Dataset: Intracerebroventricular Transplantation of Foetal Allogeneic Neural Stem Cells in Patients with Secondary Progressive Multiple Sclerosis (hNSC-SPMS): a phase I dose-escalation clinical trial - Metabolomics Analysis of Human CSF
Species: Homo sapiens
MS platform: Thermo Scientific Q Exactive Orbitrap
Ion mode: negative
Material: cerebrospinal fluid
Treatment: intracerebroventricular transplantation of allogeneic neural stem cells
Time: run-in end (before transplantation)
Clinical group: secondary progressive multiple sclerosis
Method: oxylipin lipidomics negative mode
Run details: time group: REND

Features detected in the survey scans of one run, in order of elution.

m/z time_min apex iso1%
208.097 6.55 2.4e4 -
141.055 6.55 2.1e4 -
411.158 6.55 2.0e4 -
177.041 6.55 1.9e4 -
224.031 6.56 5.5e4 -
265.148 6.56 2.5e4 -
196.051 6.56 2.3e4 -
201.103 6.56 2.1e4 -
263.140 6.56 1.9e4 -
160.062 6.58 2.7e4 -
141.030 6.58 2.0e4 -
172.038 6.59 2.4e4 -
189.041 6.60 2.0e4 -
226.119 6.60 1.8e4 -
151.061 6.61 2.6e4 -
265.156 6.62 2.4e4 -
242.093 6.63 2.1e4 -
411.158 6.64 2.2e4 -
132.032 6.64 1.9e4 -
159.040 6.64 2.9e4 -
231.114 6.64 2.5e4 -
595.121 6.64 2.2e4 -
249.978 6.64 2.1e4 -
215.057 6.65 2.1e4 -
168.019 6.65 2.1e4 -
245.983 6.66 2.3e4 -
226.098 6.67 2.5e4 -
166.069 6.67 1.8e4 -
225.088 6.68 2.3e4 -
226.119 6.68 2.0e4 -
142.015 6.68 1.9e4 -
229.073 6.69 2.4e4 -
186.030 6.69 2.0e4 -
186.041 6.70 2.4e4 -
136.076 6.70 2.4e4 -
239.103 6.70 1.9e4 -
170.118 6.71 2.2e4 -
215.082 6.71 2.1e4 -
411.158 6.72 2.4e4 -
141.030 6.72 2.0e4 -
161.054 6.72 1.9e4 -
214.109 6.74 2.0e4 -
191.101 6.74 1.9e4 -
253.119 6.74 2.1e4 -
153.030 6.76 1.9e4 -
223.073 6.77 2.1e4 -
112.075 6.77 2.1e4 -
168.019 6.78 2.0e4 -
212.104 6.79 2.1e4 -
141.055 6.79 2.0e4 -
160.039 6.80 1.9e4 -
340.204 6.81 2.0e4 -
193.051 6.81 2.0e4 -
257.104 6.82 2.5e4 -
258.135 6.82 2.1e4 -
189.085 6.82 2.3e4 -
241.063 6.82 2.1e4 -
160.062 6.84 2.6e4 -
189.041 6.84 2.2e4 -
120.008 6.84 2.1e4 -
215.057 6.85 2.0e4 -
170.118 6.86 2.3e4 -
159.041 6.86 2.1e4 -
193.072 6.86 2.2e4 -
235.145 6.87 1.9e4 -
267.135 6.88 1.9e4 -
142.015 6.88 1.9e4 -
117.008 6.89 2.6e4 -
287.151 6.89 1.9e4 -
262.120 6.89 1.9e4 -
231.931 6.90 1.9e4 -
226.098 6.91 2.1e4 -
258.125 6.92 1.9e4 -
177.041 6.93 1.9e4 -
744.140 6.94 1.9e4 -
226.024 6.95 2.3e4 -
159.040 6.97 1.9e4 -
151.061 6.98 2.2e4 -
